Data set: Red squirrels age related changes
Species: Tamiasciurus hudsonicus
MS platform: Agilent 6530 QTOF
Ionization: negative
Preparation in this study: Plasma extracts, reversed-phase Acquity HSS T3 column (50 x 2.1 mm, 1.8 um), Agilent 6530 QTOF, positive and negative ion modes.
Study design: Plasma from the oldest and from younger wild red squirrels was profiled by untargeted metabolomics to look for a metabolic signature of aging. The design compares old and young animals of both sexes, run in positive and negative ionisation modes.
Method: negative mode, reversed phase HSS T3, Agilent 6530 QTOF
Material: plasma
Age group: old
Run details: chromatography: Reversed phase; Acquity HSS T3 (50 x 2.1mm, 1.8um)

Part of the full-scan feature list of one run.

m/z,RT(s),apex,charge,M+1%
957.595,1322,3.7e3,-,-
325.232,1322,2.9e3,-,-
953.561,1322,2.7e3,1,67
595.297,1322,2.6e3,-,-
576.204,1322,2.5e3,1,48
674.272,1322,2.3e3,-,-
660.261,1322,2.3e3,1,33
285.116,1322,2.1e3,-,-
646.288,1322,2.1e3,-,-
619.291,1322,1.9e3,-,-
724.305,1322,1.7e3,-,-
131.047,1322,1.4e3,-,-
589.551,1322,1.4e3,-,-
598.247,1322,1.4e3,-,-
115.921,1322,1.4e3,-,-
648.287,1322,1.3e3,-,-
159.947,1322,1.3e3,-,-
381.260,1323,8.7e3,1,23
131.944,1323,5.6e3,-,-
602.301,1323,4.4e3,1,31
534.237,1323,2.6e3,1,33
132.939,1323,2.2e3,-,-
215.033,1323,2.0e3,-,-
438.257,1323,1.9e3,-,-
857.537,1323,1.6e3,1,76
448.247,1323,1.4e3,-,-
197.023,1323,1.3e3,-,-
452.334,1323,4.6e3,-,-
307.156,1323,3.9e3,-,-
163.897,1323,2.9e3,-,-
128.949,1323,2.5e3,-,-
119.908,1323,2.4e3,-,-
680.310,1323,1.9e3,-,-
977.565,1323,1.9e3,1,65
110.976,1323,1.8e3,-,-
981.594,1323,1.6e3,1,62
498.318,1323,1.5e3,-,-
600.210,1323,1.5e3,-,-
118.926,1323,1.3e3,-,-
568.269,1324,4.8e3,-,-
279.164,1324,3.4e3,1,15
117.928,1324,2.3e3,-,-
583.326,1324,1.6e3,-,-
529.324,1324,1.4e3,-,-
192.928,1324,1.4e3,-,-
552.329,1324,4.2e3,-,-
499.320,1324,2.7e3,-,-
455.252,1324,2.5e3,1,29
248.959,1324,1.8e3,-,-
592.267,1324,1.8e3,1,42
449.324,1325,3.7e3,-,-
509.346,1325,3.0e3,1,32
389.162,1325,2.3e3,-,-
863.558,1325,1.5e3,-,-
309.174,1325,5.9e3,-,-
407.285,1325,2.9e3,1,39
333.219,1326,3.3e3,-,-
887.556,1326,2.7e3,-,-
357.262,1326,2.5e3,-,-
575.360,1326,1.5e3,-,-
421.292,1326,1.4e3,-,-
180.973,1326,1.4e3,-,-
387.254,1326,7.6e3,1,34
832.571,1326,6.2e3,1,47
609.364,1326,5.0e3,1,43
700.306,1326,4.8e3,1,37
435.310,1326,2.6e3,1,30
768.293,1326,1.7e3,-,-
636.261,1327,6.6e3,1,47
349.238,1327,6.2e3,1,27
622.291,1327,6.2e3,-,-
840.512,1327,4.1e3,1,48
269.212,1327,3.6e3,-,-
365.232,1327,3.4e3,1,21
816.575,1327,3.1e3,1,48
213.186,1327,2.7e3,-,-
437.294,1327,2.3e3,-,-
694.288,1327,2.2e3,-,-
621.365,1327,2.0e3,-,-
426.175,1327,1.3e3,-,-
712.262,1327,1.3e3,-,-
227.201,1327,8.3e3,1,17
650.278,1327,8.0e3,1,42
790.528,1327,3.2e3,-,-
868.571,1327,2.4e3,-,-
401.289,1327,2.1e3,-,-
701.449,1328,4.9e3,1,45
401.153,1328,2.1e3,-,-
447.193,1328,2.0e3,-,-
621.508,1328,7.1e3,1,40
957.710,1328,5.0e3,-,-
382.182,1328,4.0e3,-,-
399.186,1328,2.7e3,1,42
566.639,1328,1.3e3,-,-
842.592,1329,6.8e3,-,-
386.198,1329,4.4e3,-,-
581.323,1329,1.9e3,-,-
844.599,1329,1.4e3,-,-
798.523,1329,1.9e3,-,-
300.416,1329,1.6e3,-,-
